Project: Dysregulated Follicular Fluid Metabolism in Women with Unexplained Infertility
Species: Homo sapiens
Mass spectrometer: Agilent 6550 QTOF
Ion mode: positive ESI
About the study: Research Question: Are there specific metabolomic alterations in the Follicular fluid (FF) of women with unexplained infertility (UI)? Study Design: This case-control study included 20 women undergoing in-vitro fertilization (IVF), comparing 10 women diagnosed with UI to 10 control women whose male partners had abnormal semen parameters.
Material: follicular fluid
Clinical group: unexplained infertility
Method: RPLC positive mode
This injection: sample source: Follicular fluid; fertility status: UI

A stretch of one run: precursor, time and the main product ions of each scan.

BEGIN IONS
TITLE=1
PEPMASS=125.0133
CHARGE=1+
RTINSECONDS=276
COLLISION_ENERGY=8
125.0134 100
109.0632 15
100.9952 5
110.0659 3
104.0493 3
111.0378 1
END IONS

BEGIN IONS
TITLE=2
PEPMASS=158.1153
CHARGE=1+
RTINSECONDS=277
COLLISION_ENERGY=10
158.1149 100
131.0828 2
112.1106 1
100.0745 1
140.1030 1
102.0532 1
141.0334 1
END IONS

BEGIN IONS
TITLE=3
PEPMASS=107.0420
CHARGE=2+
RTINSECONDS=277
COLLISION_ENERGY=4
109.0981 100
111.0770 35
109.0271 15
END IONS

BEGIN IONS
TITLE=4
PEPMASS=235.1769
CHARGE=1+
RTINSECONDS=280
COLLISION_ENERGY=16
235.1770 100
217.1708 2
199.2163 2
175.0368 1
END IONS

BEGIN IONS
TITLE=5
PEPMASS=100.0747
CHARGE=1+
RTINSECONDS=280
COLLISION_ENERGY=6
100.0738 100
100.2598 2
END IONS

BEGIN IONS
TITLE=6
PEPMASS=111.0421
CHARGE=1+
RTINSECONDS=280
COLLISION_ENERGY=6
111.0419 100
111.0784 16
110.0952 1
111.1427 1
END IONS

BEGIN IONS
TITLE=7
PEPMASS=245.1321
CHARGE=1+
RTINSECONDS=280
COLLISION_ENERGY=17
245.1317 100
102.0898 43
129.0882 9
146.0568 9
123.1144 7
188.0666 6
129.9908 5
115.0385 4
184.1658 4
129.0191 3
END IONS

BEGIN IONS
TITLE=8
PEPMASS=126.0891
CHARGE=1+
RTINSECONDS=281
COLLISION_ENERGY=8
126.0889 100
109.0627 9
107.0471 2
108.0402 1
108.0196 1
END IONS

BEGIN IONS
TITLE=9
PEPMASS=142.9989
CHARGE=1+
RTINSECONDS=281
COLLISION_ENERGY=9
100.9543 100
115.0511 90
127.0199 58
101.9569 52
117.0660 50
129.0648 34
103.9527 33
118.0540 31
125.9815 22
127.0510 17
END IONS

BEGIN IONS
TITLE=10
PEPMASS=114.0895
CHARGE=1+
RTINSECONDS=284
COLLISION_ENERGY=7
114.0896 100
114.1477 1
114.0661 1
END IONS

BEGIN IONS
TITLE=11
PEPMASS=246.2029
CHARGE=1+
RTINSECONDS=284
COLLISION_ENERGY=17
102.0896 100
246.2023 64
103.0733 8
129.0881 8
123.1147 7
188.0677 6
146.0571 6
103.0923 4
113.9737 3
172.0913 3
END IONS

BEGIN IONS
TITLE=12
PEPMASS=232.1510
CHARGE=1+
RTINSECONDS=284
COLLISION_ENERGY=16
232.1500 100
173.0775 82
144.0982 74
116.9914 33
174.1303 33
116.1031 23
204.0759 18
157.0919 18
175.0690 18
132.9689 17
END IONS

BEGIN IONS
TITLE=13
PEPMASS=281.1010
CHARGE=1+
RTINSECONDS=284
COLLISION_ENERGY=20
180.0181 100
222.0281 53
182.0152 16
224.0249 14
178.0375 13
135.1129 10
223.0300 6
181.0208 5
154.0208 5
125.0127 4
END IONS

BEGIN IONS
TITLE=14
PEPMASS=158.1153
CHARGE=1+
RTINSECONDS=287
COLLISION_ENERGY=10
158.1155 100
112.1111 1
102.0518 1
END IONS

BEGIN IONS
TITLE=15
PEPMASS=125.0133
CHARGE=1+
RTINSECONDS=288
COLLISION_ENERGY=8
125.0132 100
109.0636 5
107.0833 1
END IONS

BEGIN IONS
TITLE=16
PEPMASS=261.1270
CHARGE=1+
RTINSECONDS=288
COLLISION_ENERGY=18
261.1271 100
167.1024 6
187.0623 6
111.0405 5
157.0980 5
183.1128 4
137.0910 4
160.0954 4
160.0385 4
143.9913 3
END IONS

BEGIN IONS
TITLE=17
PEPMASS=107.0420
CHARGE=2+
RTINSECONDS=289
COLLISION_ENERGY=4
109.0991 100
109.0626 63
109.0765 63
110.0578 36
111.0436 19
105.0691 15
104.0524 12
END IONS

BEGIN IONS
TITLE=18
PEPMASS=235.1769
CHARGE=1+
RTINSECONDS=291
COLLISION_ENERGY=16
235.1765 100
142.1232 5
119.9918 3
233.1606 3
118.9794 2
END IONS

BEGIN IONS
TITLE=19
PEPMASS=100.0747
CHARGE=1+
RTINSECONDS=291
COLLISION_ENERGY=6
100.0741 100
END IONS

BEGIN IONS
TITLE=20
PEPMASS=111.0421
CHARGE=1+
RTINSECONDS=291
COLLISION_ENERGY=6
111.0421 100
111.0786 13
110.0587 2
END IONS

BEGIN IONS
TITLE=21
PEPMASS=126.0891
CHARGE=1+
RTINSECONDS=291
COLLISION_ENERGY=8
126.0890 100
109.0645 7
107.0839 2
100.9948 1
END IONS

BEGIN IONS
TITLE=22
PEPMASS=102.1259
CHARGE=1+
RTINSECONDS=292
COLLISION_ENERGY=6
102.1259 100
102.0899 11
102.0441 3
END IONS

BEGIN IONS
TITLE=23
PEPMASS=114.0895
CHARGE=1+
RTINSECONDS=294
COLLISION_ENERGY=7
114.0891 100
114.1262 1
END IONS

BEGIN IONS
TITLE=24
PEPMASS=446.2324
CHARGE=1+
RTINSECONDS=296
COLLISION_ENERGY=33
102.0886 100
123.1147 14
145.0450 12
103.0920 10
332.8596 6
355.1901 6
105.0280 4
129.1084 4
223.1289 4
103.0387 4
END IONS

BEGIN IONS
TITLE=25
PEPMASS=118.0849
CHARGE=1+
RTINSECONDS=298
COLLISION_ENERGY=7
118.0847 100
115.0500 2
END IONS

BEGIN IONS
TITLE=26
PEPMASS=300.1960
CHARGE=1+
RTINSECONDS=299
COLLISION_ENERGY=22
133.0838 100
207.0941 16
184.8276 11
177.1093 8
243.0696 8
179.0644 7
239.1389 7
165.0831 7
144.0771 5
109.0634 5
END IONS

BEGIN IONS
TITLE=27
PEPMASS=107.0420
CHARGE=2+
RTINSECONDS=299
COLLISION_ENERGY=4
109.0994 100
107.0454 24
182.8257 23
109.0752 13
109.0485 12
105.0673 10
110.1025 8
214.4102 7
110.0769 7
END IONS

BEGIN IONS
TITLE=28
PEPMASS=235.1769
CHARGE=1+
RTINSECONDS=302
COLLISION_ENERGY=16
235.1782 100
142.1186 72
136.0498 38
161.0905 18
137.0540 11
173.1023 7
118.9892 6
208.1270 5
END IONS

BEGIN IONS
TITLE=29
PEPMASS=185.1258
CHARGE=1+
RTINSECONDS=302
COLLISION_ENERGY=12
126.0890 100
125.1051 18
185.1263 10
100.0740 8
143.1141 7
127.0925 6
END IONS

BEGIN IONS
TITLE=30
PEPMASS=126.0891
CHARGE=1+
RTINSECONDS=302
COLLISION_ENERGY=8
126.0889 100
109.0635 1
END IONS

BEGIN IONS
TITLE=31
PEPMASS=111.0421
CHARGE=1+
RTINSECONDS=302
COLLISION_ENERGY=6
111.0417 100
111.0782 19
110.0513 2
111.0180 1
END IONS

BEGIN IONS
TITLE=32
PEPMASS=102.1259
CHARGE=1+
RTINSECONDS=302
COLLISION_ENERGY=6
102.1259 100
102.0885 19
102.0461 1
END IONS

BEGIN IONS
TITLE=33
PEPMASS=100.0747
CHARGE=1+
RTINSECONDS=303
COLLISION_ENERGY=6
100.0752 100
100.0363 7
100.0211 4
100.2057 3
END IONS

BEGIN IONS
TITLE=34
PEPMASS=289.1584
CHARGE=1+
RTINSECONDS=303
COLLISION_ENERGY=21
289.1578 100
134.0779 3
221.1220 2
189.1228 2
119.0822 2
133.0733 2
213.1217 2
123.0787 2
156.0982 2
161.0579 2
END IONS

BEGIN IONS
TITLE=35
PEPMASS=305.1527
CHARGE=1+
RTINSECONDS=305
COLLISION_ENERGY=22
305.1523 100
132.8859 2
123.1133 2
201.1187 2
109.0603 2
102.0877 2
183.0634 1
145.1009 1
143.0803 1
197.1323 1
END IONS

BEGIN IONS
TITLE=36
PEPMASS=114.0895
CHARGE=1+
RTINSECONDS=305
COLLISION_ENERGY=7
114.0892 100
113.0574 5
114.1252 3
113.9618 2
113.0379 2
113.1050 1
END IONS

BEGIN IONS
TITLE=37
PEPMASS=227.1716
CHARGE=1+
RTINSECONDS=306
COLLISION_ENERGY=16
100.0739 100
169.1303 53
227.1703 11
127.0213 8
127.0089 7
114.0897 7
210.1818 5
209.0496 5
195.1514 5
128.0193 4
END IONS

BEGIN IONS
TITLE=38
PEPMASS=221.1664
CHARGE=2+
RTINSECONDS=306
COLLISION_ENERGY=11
221.1667 100
102.0899 96
123.1143 89
258.1660 69
223.1303 28
120.0547 16
140.1417 14
259.1701 13
380.2756 11
302.1919 11
END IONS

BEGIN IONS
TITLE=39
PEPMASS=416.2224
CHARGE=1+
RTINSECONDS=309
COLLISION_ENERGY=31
216.1196 100
123.1144 50
159.0625 40
102.0895 29
202.1042 22
115.0367 17
145.0466 15
124.1165 10
160.0654 7
217.1222 7
END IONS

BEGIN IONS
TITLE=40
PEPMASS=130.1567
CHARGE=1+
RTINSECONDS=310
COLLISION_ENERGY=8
130.1567 100
103.0526 3
105.0674 2
101.0412 2
113.9581 1
END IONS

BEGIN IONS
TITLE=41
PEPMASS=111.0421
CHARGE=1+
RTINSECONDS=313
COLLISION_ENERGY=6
111.0419 100
111.0803 6
110.1025 1
111.0038 1
END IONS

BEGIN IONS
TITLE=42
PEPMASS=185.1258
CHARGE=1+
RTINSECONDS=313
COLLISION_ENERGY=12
126.0885 100
127.0216 16
185.1253 15
125.1048 13
143.1153 8
127.0929 7
100.0733 4
107.0834 3
128.0235 2
END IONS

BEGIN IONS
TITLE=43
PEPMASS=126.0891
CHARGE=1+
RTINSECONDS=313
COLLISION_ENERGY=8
126.0885 100
109.0744 2
110.0948 1
101.9671 1
109.1029 1
109.0644 1
END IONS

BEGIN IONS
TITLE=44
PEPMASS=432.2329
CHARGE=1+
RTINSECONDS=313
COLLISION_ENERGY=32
105.0680 100
121.0624 37
106.0700 14
111.0433 12
125.0939 9
129.0527 7
430.2696 7
119.0819 6
127.1063 6
147.0631 4
END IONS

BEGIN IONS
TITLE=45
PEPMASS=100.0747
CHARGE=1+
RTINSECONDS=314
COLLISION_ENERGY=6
100.0744 100
100.1094 15
100.2719 4
END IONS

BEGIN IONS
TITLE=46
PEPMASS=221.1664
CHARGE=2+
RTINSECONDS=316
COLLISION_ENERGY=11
102.0894 100
123.1145 92
221.1667 85
258.1652 66
302.1915 14
259.1711 14
128.1057 10
380.2746 9
140.1418 7
103.0920 6
END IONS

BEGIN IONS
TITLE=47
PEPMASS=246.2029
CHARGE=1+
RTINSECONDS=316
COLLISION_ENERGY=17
146.1149 100
246.2021 82
117.0682 79
106.0843 69
102.0898 13
188.1052 9
146.0566 5
107.0871 5
128.1020 5
189.1093 4
END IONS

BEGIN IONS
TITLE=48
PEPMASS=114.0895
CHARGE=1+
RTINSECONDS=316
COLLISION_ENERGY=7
114.0890 100
114.1258 3
114.0640 3
113.1046 2
113.9607 1
END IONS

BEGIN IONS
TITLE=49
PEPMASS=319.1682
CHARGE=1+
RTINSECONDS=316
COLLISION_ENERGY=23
319.1675 100
102.0898 8
208.1272 3
123.1133 3
135.0338 2
217.1206 2
127.0708 2
206.1124 2
218.1243 2
214.0903 2
END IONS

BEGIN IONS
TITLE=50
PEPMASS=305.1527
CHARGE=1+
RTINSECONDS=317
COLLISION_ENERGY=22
305.1518 100
109.0633 15
125.0929 12
123.1139 5
271.1250 4
287.1951 4
262.0052 4
144.0804 4
229.1196 3
113.0568 3
END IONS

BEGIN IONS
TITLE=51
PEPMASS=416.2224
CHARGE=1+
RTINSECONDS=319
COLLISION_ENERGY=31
216.1192 100
123.1141 73
159.0627 47
202.1037 38
145.0469 28
102.0902 20
115.0388 10
101.0201 8
203.1035 5
162.0727 4
END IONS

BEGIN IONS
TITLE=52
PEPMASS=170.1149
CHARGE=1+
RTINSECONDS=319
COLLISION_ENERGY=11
170.1147 100
124.1090 12
114.0139 2
113.9618 1
108.9725 1
125.1139 1
153.1101 1
123.0748 1
111.0363 1
END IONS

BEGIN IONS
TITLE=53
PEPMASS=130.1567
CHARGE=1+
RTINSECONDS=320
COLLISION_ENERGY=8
130.1562 100
116.0548 4
113.9581 2
114.0905 2
105.0637 2
103.0530 2
101.0197 1
112.9639 1
128.0618 1
128.1525 1
END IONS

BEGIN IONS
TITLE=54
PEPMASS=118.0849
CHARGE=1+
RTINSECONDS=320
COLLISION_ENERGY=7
118.0842 100
115.0537 2
END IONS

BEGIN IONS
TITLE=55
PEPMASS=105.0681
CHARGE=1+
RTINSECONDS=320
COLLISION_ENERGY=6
105.0680 100
103.0519 4
END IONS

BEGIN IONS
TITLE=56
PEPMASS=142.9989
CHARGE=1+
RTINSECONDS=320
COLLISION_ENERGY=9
103.0499 100
126.0889 94
128.0593 80
111.0410 65
117.0674 63
141.0706 31
105.0675 27
128.9778 24
127.0509 18
111.0250 14
END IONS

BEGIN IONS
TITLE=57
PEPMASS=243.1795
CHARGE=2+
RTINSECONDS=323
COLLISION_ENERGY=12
102.0898 100
123.1144 39
243.1791 36
302.1919 29
103.0926 5
424.2962 5
303.1941 5
128.1052 3
END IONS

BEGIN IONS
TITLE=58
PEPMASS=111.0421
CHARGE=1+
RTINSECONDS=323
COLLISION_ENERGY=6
111.0419 100
111.0794 8
111.1031 5
110.0578 3
END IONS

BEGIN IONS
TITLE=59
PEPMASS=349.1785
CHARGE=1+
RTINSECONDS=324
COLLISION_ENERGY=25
349.1779 100
219.1693 2
135.0679 1
159.0277 1
157.0654 1
112.9909 1
105.0678 1
175.1104 1
260.1871 1
291.1509 1
END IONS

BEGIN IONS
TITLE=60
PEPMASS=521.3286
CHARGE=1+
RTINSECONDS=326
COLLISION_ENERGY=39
102.0896 100
485.3512 18
184.1660 8
302.1914 8
123.1146 8
128.1036 4
303.1945 3
486.3563 3
END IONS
